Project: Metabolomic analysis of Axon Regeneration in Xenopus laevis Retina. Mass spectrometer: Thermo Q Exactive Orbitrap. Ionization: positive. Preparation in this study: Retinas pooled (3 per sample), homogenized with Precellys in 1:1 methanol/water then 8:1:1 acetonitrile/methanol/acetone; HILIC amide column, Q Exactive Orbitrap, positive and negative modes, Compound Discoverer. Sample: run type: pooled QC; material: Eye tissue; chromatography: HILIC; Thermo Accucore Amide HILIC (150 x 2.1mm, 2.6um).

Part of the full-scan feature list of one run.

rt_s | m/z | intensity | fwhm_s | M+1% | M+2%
215 | 514.3153 | 9.1e4 | 9 | - | -
215 | 527.2746 | 8.9e4 | 12 | - | -
215 | 452.3210 | 7.9e4 | 13 | - | -
215 | 533.3870 | 7.8e4 | 9 | - | -
215 | 240.0273 | 7.8e4 | 30 | - | -
215 | 591.9365 | 7.7e4 | 43 | - | -
215 | 75.0940 | 6.8e4 | 27 | - | -
216 | 526.3121 | 1.9e5 | 18 | - | -
216 | 883.5305 | 1.8e5 | 23 | - | -
216 | 530.3232 | 1.1e5 | 18 | - | -
216 | 524.2761 | 8.7e4 | 24 | - | -
216 | 302.1956 | 7.8e4 | 9 | - | -
217 | 518.3232 | 2.6e5 | 5 | - | -
217 | 77.0715 | 1.5e5 | 110 | - | -
217 | 398.3258 | 7.6e4 | 17 | - | -
218 | 122.0812 | 7.4e4 | 21 | - | -
220 | 478.2918 | 2.3e5 | 23 | 37 | -
220 | 103.0586 | 1.6e5 | 114 | - | -
220 | 464.3128 | 1.0e5 | 26 | - | -
220 | 400.3414 | 1.0e5 | 18 | - | -
220 | 427.3604 | 9.7e4 | 17 | - | -
220 | 170.1285 | 8.9e4 | 8 | - | -
220 | 131.5714 | 7.6e4 | 23 | - | -
220 | 90.0554 | 6.9e4 | 23 | - | -
221 | 219.1488 | 1.4e6 | 13 | 15 | -
221 | 528.3077 | 8.9e5 | 24 | 35 | -
221 | 210.1485 | 7.7e5 | 18 | 13 | -
221 | 480.3076 | 7.3e5 | 24 | 26 | -
221 | 126.1277 | 3.5e5 | 19 | - | -
221 | 568.3599 | 3.3e5 | 23 | - | -
221 | 882.5263 | 3.3e5 | 21 | - | -
221 | 171.1489 | 2.0e5 | 67 | - | -
221 | 908.5417 | 1.9e5 | 23 | 50 | -
221 | 554.3233 | 1.2e5 | 24 | - | -
221 | 556.3387 | 1.1e5 | 30 | - | -
221 | 216.1955 | 1.1e5 | 30 | - | -
221 | 131.1178 | 8.5e4 | 12 | - | -
221 | 180.1380 | 6.8e4 | 19 | - | -
222 | 452.2763 | 2.0e5 | 18 | - | -
222 | 124.1121 | 1.5e5 | 47 | - | -
222 | 130.0862 | 1.2e5 | 50 | - | -
222 | 251.2042 | 7.9e4 | 51 | - | -
222 | 74.0981 | 7.3e4 | 5 | - | -
222 | 206.1020 | 7.2e4 | 27 | - | -
223 | 84.0579 | 8.7e5 | 115 | - | -
223 | 184.0729 | 7.1e5 | 8 | - | -
223 | 594.3347 | 9.6e4 | 23 | - | -
223 | 164.0564 | 8.0e4 | 35 | - | -
224 | 102.0916 | 8.8e5 | 64 | - | -
224 | 454.2919 | 2.4e5 | 25 | - | -
224 | 182.0327 | 9.4e4 | 67 | - | -
225 | 550.3278 | 2.0e5 | 9 | 40 | -
225 | 569.3630 | 1.3e5 | 18 | - | -
225 | 836.5416 | 8.4e4 | 19 | - | -
226 | 153.0598 | 2.7e5 | 3 | - | -
226 | 548.3702 | 2.4e5 | 19 | 34 | -
227 | 335.2453 | 9.2e4 | 12 | - | -
228 | 184.0729 | 9.8e5 | 5 | 5 | -
228 | 184.0703 | 2.1e5 | 14 | - | -
228 | 703.5737 | 2.1e5 | 17 | 56 | -
228 | 650.3292 | 2.1e5 | 19 | - | -
228 | 572.3700 | 1.3e5 | 26 | - | -
229 | 546.3544 | 1.1e6 | 18 | 32 | -
229 | 516.3073 | 2.0e5 | 13 | - | -
229 | 142.0830 | 1.9e5 | 19 | - | -
229 | 590.3207 | 1.8e5 | 24 | 44 | -
229 | 566.3229 | 1.2e5 | 22 | - | -
229 | 210.1598 | 1.1e5 | 36 | - | -
229 | 550.3856 | 1.0e5 | 18 | - | -
229 | 490.1910 | 8.7e4 | 24 | - | -
230 | 101.1157 | 9.9e5 | 23 | - | -
230 | 524.3703 | 7.6e5 | 19 | - | -
230 | 508.3389 | 6.8e5 | 18 | 33 | -
230 | 468.3077 | 6.4e5 | 22 | 21 | -
230 | 518.3233 | 6.1e5 | 17 | 29 | -
230 | 492.3076 | 4.1e5 | 21 | 37 | -
230 | 482.3232 | 2.9e5 | 26 | 28 | -
230 | 194.0094 | 1.7e5 | 37 | - | -
230 | 510.3546 | 9.0e4 | 22 | - | -
230 | 130.5870 | 7.3e4 | 15 | - | -
230 | 536.3702 | 7.0e4 | 7 | - | -
231 | 100.0396 | 3.1e5 | 125 | - | -
231 | 96.0578 | 1.3e5 | 96 | - | -
231 | 224.9623 | 7.5e4 | 9 | - | -
232 | 101.0713 | 4.1e5 | 129 | - | -
232 | 67.0297 | 1.6e5 | 113 | - | -
232 | 506.3233 | 1.1e5 | 26 | - | -
232 | 86.0241 | 1.1e5 | 109 | - | -
232 | 542.2874 | 1.1e5 | 30 | - | -
232 | 989.6536 | 1.0e5 | 13 | - | -
232 | 628.3819 | 8.2e4 | 13 | - | -
232 | 178.1224 | 7.7e4 | 45 | - | -
233 | 525.3736 | 2.3e5 | 18 | - | -
233 | 568.3689 | 1.9e5 | 17 | - | -
233 | 94.0530 | 1.3e5 | 32 | - | -
233 | 569.3170 | 1.2e5 | 10 | - | -
233 | 83.0526 | 1.2e5 | 7 | - | -
233 | 100.1107 | 1.1e5 | 42 | - | -
233 | 604.3451 | 7.1e4 | 16 | - | -
234 | 223.1730 | 7.4e4 | 95 | - | -
234 | 173.1282 | 6.7e4 | 15 | - | -
235 | 72.0814 | 2.8e5 | 49 | - | -
235 | 143.1177 | 2.5e5 | 40 | - | -
235 | 362.2530 | 9.3e4 | 17 | - | -
235 | 87.7009 | 7.3e4 | 28 | - | -
235 | 98.0968 | 7.0e4 | 66 | - | -
236 | 184.0730 | 6.7e5 | 13 | - | -
236 | 83.0565 | 2.8e5 | 13 | - | -
236 | 193.0830 | 2.1e5 | 16 | - | -
236 | 83.0686 | 1.5e5 | 15 | - | -
236 | 169.0830 | 1.1e5 | 17 | - | -
236 | 196.0065 | 1.1e5 | 38 | - | -
236 | 103.1250 | 9.6e4 | 24 | - | -
236 | 203.0245 | 9.1e4 | 85 | - | -
237 | 153.0535 | 1.4e5 | 16 | - | -
237 | 343.2948 | 1.3e5 | 19 | - | -
237 | 584.3337 | 1.3e5 | 17 | - | -
237 | 466.2921 | 8.8e4 | 19 | - | -
237 | 694.4206 | 7.1e4 | 13 | - | -
238 | 124.0968 | 4.5e5 | 121 | - | -
238 | 127.0866 | 2.2e5 | 27 | - | -
238 | 247.2093 | 2.1e5 | 21 | - | -
238 | 83.0534 | 1.7e5 | 21 | - | -
238 | 205.1432 | 1.0e5 | 51 | - | -
238 | 172.1329 | 1.0e5 | 22 | - | -
238 | 167.1177 | 7.3e4 | 22 | - | -
238 | 128.1070 | 7.0e4 | 50 | - | -
239 | 197.1143 | 4.4e5 | 17 | - | -
239 | 84.0813 | 2.1e5 | 126 | - | -
239 | 251.1610 | 1.6e5 | 14 | - | -
239 | 83.0810 | 1.3e5 | 16 | - | -
239 | 83.0407 | 6.8e4 | 13 | - | -
240 | 159.1571 | 2.0e5 | 18 | - | -
240 | 201.0273 | 1.9e5 | 76 | - | -
240 | 574.9101 | 1.3e5 | 18 | - | -
240 | 550.3285 | 1.0e5 | 17 | - | -
240 | 380.1767 | 9.9e4 | 14 | - | -
240 | 166.1224 | 8.5e4 | 28 | - | -
240 | 364.3413 | 7.7e4 | 8 | - | -
241 | 144.1381 | 2.3e5 | 37 | - | -
241 | 345.3105 | 1.1e5 | 20 | - | -
241 | 564.8892 | 8.2e4 | 13 | - | -
241 | 113.0711 | 8.0e4 | 40 | - | -
241 | 180.0587 | 7.7e4 | 9 | - | -
241 | 444.3312 | 7.3e4 | 27 | - | -
241 | 560.8944 | 7.1e4 | 17 | - | -
243 | 314.1453 | 8.1e4 | 17 | - | -
246 | 111.0919 | 1.3e6 | 53 | 7 | -
246 | 269.0875 | 9.4e5 | 20 | 11 | -
246 | 97.0764 | 7.7e5 | 55 | - | -
246 | 182.1286 | 3.4e5 | 21 | - | -
246 | 170.1285 | 2.6e5 | 25 | - | -
246 | 114.0915 | 2.2e5 | 113 | - | -
246 | 206.1748 | 1.3e5 | 15 | - | -
246 | 226.1281 | 9.9e4 | 13 | - | -
246 | 224.0775 | 8.3e4 | 19 | - | -
246 | 544.2660 | 7.7e4 | 21 | - | -
246 | 380.2130 | 7.2e4 | 19 | - | -
246 | 91.1136 | 6.8e4 | 57 | - | -
247 | 246.2060 | 1.1e6 | 20 | - | -
247 | 208.1176 | 3.1e5 | 23 | - | -
247 | 572.2976 | 2.5e5 | 16 | 35 | -
247 | 146.1174 | 2.4e5 | 10 | - | -
247 | 317.2793 | 1.8e5 | 16 | - | -
247 | 414.3359 | 1.8e5 | 10 | - | -
247 | 315.2637 | 1.5e5 | 17 | - | -
247 | 391.1925 | 1.4e5 | 16 | - | -
247 | 99.0920 | 1.4e5 | 41 | - | -
247 | 184.1442 | 1.1e5 | 17 | - | -
247 | 592.2635 | 8.3e4 | 13 | - | -
247 | 389.1769 | 7.0e4 | 41 | - | -
247 | 346.3097 | 6.9e4 | 8 | - | -
248 | 615.3393 | 1.3e5 | 14 | 45 | -
248 | 546.2816 | 1.0e5 | 16 | - | -
249 | 210.1333 | 1.2e6 | 4 | - | -
249 | 295.1283 | 6.8e5 | 15 | 17 | -
249 | 222.1696 | 6.0e5 | 136 | - | -
249 | 83.0566 | 2.7e5 | 9 | - | -
249 | 159.1126 | 2.3e5 | 17 | - | -
249 | 98.0433 | 1.8e5 | 121 | - | -
249 | 130.1226 | 1.6e5 | 36 | - | -
249 | 83.0682 | 1.5e5 | 8 | - | -
249 | 278.2321 | 1.1e5 | 23 | - | -
249 | 152.1068 | 9.0e4 | 40 | - | -
249 | 291.2160 | 7.8e4 | 24 | - | -
249 | 240.0273 | 7.4e4 | 48 | - | -
249 | 154.0973 | 7.1e4 | 32 | - | -
250 | 168.1129 | 4.9e5 | 31 | - | -
250 | 141.1020 | 4.8e5 | 30 | - | -
250 | 210.1095 | 1.7e5 | 14 | - | -
250 | 193.1432 | 1.4e5 | 127 | - | -
250 | 160.1330 | 1.4e5 | 25 | - | -
250 | 158.1174 | 1.4e5 | 41 | - | -
250 | 87.0558 | 1.1e5 | 29 | - | -
250 | 480.2654 | 9.0e4 | 9 | - | -
250 | 173.1072 | 7.3e4 | 26 | - | -
250 | 126.1107 | 7.2e4 | 42 | - | -
251 | 296.2094 | 3.0e5 | 8 | - | -
251 | 168.1228 | 2.9e5 | 68 | - | -
251 | 85.0765 | 1.7e5 | 39 | - | -
